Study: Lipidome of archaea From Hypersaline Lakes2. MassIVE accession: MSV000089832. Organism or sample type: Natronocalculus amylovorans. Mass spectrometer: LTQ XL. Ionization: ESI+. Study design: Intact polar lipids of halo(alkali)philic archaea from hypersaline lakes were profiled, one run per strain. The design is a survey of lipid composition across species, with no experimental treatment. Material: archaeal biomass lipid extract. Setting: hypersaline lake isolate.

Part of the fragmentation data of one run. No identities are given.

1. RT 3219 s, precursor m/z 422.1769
M/Z       intensity
149.0418  4
168.0691  5
171.1223  5
239.1119  35
294.0841  5
302.1514  6
304.7117  5
336.2843  5
349.0532  4
352.8348  11
354.8087  6
360.9568  12
363.0027  13
369.0608  7
373.9941  8
374.7956  9
376.0860  13
377.0844  8
384.9538  12
387.2317  8
393.2388  5
402.0736  10
402.9240  58
404.0025  23
405.0280  57
405.9977  5
415.1693  4
420.0950  100

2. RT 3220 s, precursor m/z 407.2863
M/Z       intensity
360.1655  100
361.1372  28
362.1781  3
363.1335  1
370.3052  1
388.2769  1
389.0128  1
391.0003  1
405.1099  2

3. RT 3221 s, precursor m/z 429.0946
M/Z       intensity
234.9054  6
268.9149  1
336.2375  4
337.0907  1
338.1995  13
339.3053  3
356.1735  5
362.8244  1
366.0819  3
380.9126  1
382.0342  11
384.0054  100
385.0007  19
408.9330  4
410.0292  3
411.1938  8
412.0004  9
412.9913  3
426.9415  2

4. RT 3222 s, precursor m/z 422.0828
M/Z       intensity
127.1344  6
149.1243  5
195.1958  5
234.8830  5
239.0842  58
313.1849  4
331.8396  6
341.2556  6
352.6882  14
355.0459  7
361.0424  9
363.1743  14
364.0132  4
373.9017  11
374.8646  12
376.0730  22
376.9858  13
378.8755  4
385.0394  9
386.0409  8
387.1091  13
401.8725  20
402.9726  80
404.0755  46
404.9809  67
405.9257  10
415.3138  5
420.0739  100

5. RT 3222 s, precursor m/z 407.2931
M/Z       intensity
360.1513  100
361.2008  24
362.1367  3
363.0755  1
388.9851  2
390.9937  1
404.9961  1

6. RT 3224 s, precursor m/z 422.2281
M/Z       intensity
126.9911  8
191.0658  5
239.1120  34
282.8985  5
293.0677  9
295.1040  6
327.0992  5
352.9156  8
354.7328  6
359.8155  7
360.9211  24
361.9700  13
363.0524  19
365.2315  6
374.0490  8
374.9581  13
376.2636  23
376.9891  12
378.0495  6
384.7756  17
386.4730  10
401.9899  11
403.0269  67
404.2798  41
405.0277  62
405.9493  9
414.4260  9
420.0847  100

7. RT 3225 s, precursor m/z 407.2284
M/Z       intensity
360.1377  100
361.1614  29
362.2102  4
363.1154  1
389.0201  2
404.9925  1

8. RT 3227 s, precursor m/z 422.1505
M/Z       intensity
149.0652  7
235.0223  7
239.1002  36
240.1482  7
248.8181  6
274.9722  5
275.8821  6
335.9664  6
348.2401  5
352.6590  13
354.8927  7
361.0902  15
362.1615  6
363.0379  20
366.9795  6
373.8323  5
374.8961  23
376.1187  17
377.0498  14
384.7507  11
385.9086  8
387.1095  13
402.8795  69
404.0313  39
405.0648  48
406.1115  7
414.6989  7
420.0118  100

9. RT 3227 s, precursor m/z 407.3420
M/Z       intensity
360.1304  100
361.1868  25
362.1995  4
388.9862  2
390.9421  1
405.1582  2

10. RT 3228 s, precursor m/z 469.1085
M/Z       intensity
248.8972  9
250.1118  4
251.0189  7
283.0311  10
289.0107  4
338.2382  9
384.0176  100
385.1408  24
406.9842  6
408.0855  3
409.1023  4
414.9936  4
420.7461  6
422.0692  13
422.8516  10
423.8811  5
424.9054  4
427.1357  3
430.8321  17
431.8885  5
432.9987  12
448.9859  29
450.0101  17
451.0583  58
452.1049  22
452.9832  15
458.9910  7
466.9643  40

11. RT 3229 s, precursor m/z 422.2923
M/Z       intensity
127.0094  4
148.9907  4
171.0288  5
235.0282  5
239.1519  34
270.9839  4
286.8484  4
293.8903  4
336.1186  4
343.3739  4
344.1363  5
351.0057  5
352.9045  10
359.2568  4
361.0116  6
362.9222  9
374.7160  15
377.4193  8
384.8260  8
386.0448  8
387.0782  4
391.1984  5
402.9216  38
404.0704  25
405.0372  60
406.1049  10
414.8229  11
420.0583  100

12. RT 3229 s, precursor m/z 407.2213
M/Z       intensity
360.2085  100
361.1599  25
362.1387  4
363.2115  1
388.8484  2

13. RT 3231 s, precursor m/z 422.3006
M/Z       intensity
86.1095   35
149.0459  8
239.1125  36
240.0320  10
275.8291  7
333.1216  6
334.9192  9
349.1586  7
350.3068  7
352.8180  14
354.8442  6
360.0396  6
360.9896  12
362.2780  6
362.9969  14
374.0083  6
374.8677  12
376.2844  11
377.0358  11
378.1112  8
384.8799  11
386.7582  24
402.4621  15
403.1142  54
404.0350  37
405.0004  64
405.8626  12
420.0117  100

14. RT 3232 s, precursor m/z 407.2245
M/Z       intensity
360.2211  100
361.1557  24
362.2299  3
363.2029  1
388.9382  2
389.9686  1
391.0183  1
405.1588  1

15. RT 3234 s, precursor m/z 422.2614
M/Z       intensity
128.1580  4
149.0543  7
150.0766  4
166.9797  4
171.1707  5
235.0338  5
239.0631  31
239.8427  5
274.3169  4
303.1350  4
352.9254  12
354.7342  7
359.9379  5
361.2827  8
363.1001  12
374.1320  10
374.9291  14
376.0377  23
377.1239  8
385.0657  11
386.1140  7
386.9610  5
402.3260  17
403.0303  38
403.8754  17
404.9819  42
405.9742  5
420.1262  100

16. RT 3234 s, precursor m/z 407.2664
M/Z       intensity
360.1174  100
361.1263  28
362.1521  4
363.0985  1
389.0222  2
390.1252  1
391.0179  1

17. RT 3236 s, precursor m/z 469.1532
M/Z       intensity
249.0331  10
250.9884  10
283.0906  8
332.9116  4
338.1219  9
381.9778  5
384.0171  100
385.1804  20
402.4905  5
407.1003  4
408.9987  5
420.8014  4
422.0424  15
422.9698  16
423.8683  6
424.9654  4
430.9620  16
431.9600  6
432.9436  9
434.0630  4
435.0685  4
448.9857  29
450.2169  31
451.0752  52
452.0683  16
453.0815  17
458.8416  8
467.0573  37

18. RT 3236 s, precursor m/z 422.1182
M/Z       intensity
148.9337  7
171.1503  6
239.0723  49
240.0063  5
275.8213  6
276.8297  5
292.9078  5
335.0923  5
352.9883  8
354.2806  5
354.9397  9
360.4411  7
361.1689  14
363.0877  15
374.0075  15
374.9546  17
376.0976  15
376.8377  7
380.1975  5
385.0834  16
386.9760  12
402.2726  23
403.1345  51
404.0204  29
404.9508  55
406.1682  5
411.7090  5
420.0822  100

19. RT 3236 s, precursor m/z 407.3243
M/Z       intensity
360.1018  100
361.2029  24
362.1981  4
389.0233  2
391.0340  1

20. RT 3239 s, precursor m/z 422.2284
M/Z       intensity
86.1208   17
127.0934  6
167.9960  5
239.0741  34
274.3159  5
275.2267  5
275.9341  5
292.8878  4
293.9689  4
335.2383  6
337.2693  7
345.0106  4
352.8989  12
354.8680  4
360.3646  4
361.0112  10
362.0860  5
363.0197  8
374.9732  16
376.0558  17
376.9865  11
384.8644  10
386.0444  5
386.9853  10
402.8478  59
404.2745  36
405.0894  52
419.9614  100

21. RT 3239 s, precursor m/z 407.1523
M/Z       intensity
360.1104  100
361.1352  28
362.2260  3
363.1682  1
388.9636  2
405.0280  1

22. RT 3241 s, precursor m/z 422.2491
M/Z       intensity
86.0839   26
139.1089  5
234.9510  6
239.1243  36
274.8651  5
277.1497  4
333.1423  6
343.0603  4
353.0017  11
360.9898  10
362.1531  5
363.0587  12
364.0935  6
374.0246  8
374.9746  9
376.2631  16
377.1836  13
377.9224  5
384.3864  6
386.0355  4
387.0055  9
402.4039  19
403.0380  38
403.9873  23
404.9915  42
405.9256  7
414.5038  11
420.0265  100

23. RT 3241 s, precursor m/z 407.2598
M/Z       intensity
360.1156  100
361.1654  26
362.2408  4
389.0311  2
391.1171  2

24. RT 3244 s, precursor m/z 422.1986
M/Z       intensity
86.0475   33
167.1038  7
171.0031  7
234.9757  9
238.9783  35
275.9103  5
293.1393  4
335.8603  6
347.1434  5
352.9649  17
357.2441  4
359.2049  8
360.9515  8
362.0128  6
362.9913  15
374.0918  6
374.9191  5
376.0326  20
376.9424  18
377.9458  10
384.4630  5
386.1504  7
387.0903  6
402.9365  53
404.0469  26
405.0352  48
405.7596  8
420.0768  100

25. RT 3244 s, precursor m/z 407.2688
M/Z       intensity
360.1493  100
361.1376  28
362.3486  3
388.9955  2
405.1010  1

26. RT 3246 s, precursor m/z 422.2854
M/Z       intensity
86.1114   29
126.9796  5
239.0597  30
239.9928  5
241.1100  7
290.8300  5
303.0491  5
336.1984  8
354.4350  4
358.9178  5
360.8196  14
361.8493  7
362.9951  24
373.8253  5
374.7307  18
376.0207  11
376.9764  12
377.9207  6
384.9757  8
386.8825  4
393.3197  7
402.4280  23
403.0566  26
403.9674  23
405.0582  56
406.0492  6
414.6565  7
419.9778  100

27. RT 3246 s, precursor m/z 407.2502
M/Z       intensity
360.1487  100
361.2199  29
362.2105  4
363.0972  1
389.0257  1
405.2058  2

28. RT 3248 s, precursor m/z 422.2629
M/Z       intensity
86.0786   21
148.9950  7
234.9821  6
239.0920  49
240.2559  7
276.0132  7
286.9421  4
319.1468  5
352.9383  21
361.0465  15
362.1303  6
363.1306  21
373.9287  8
374.8667  24
376.1141  26
377.2021  10
385.0052  10
385.9330  10
387.1194  14
402.2690  15
403.0206  71
404.0608  31
404.9471  57
406.1167  6
412.2027  6
414.3708  7
415.2491  6
420.0591  100

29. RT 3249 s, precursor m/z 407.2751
M/Z       intensity
360.1534  100
361.1854  24
362.2429  3
389.0879  2
405.0765  1
407.2803  5

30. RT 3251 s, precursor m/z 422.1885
M/Z       intensity
86.0820   20
127.0614  5
171.1617  4
212.0475  5
238.9397  32
240.1555  4
275.3120  5
293.9642  4
337.2487  5
349.0081  6
352.8914  6
361.0434  7
361.9977  8
363.0227  12
364.9557  6
373.9486  6
374.9615  15
376.0662  11
376.9895  15
384.9789  11
385.9102  5
386.9771  10
402.1819  8
403.0298  49
404.1902  24
405.0095  42
406.0481  4
420.0182  100
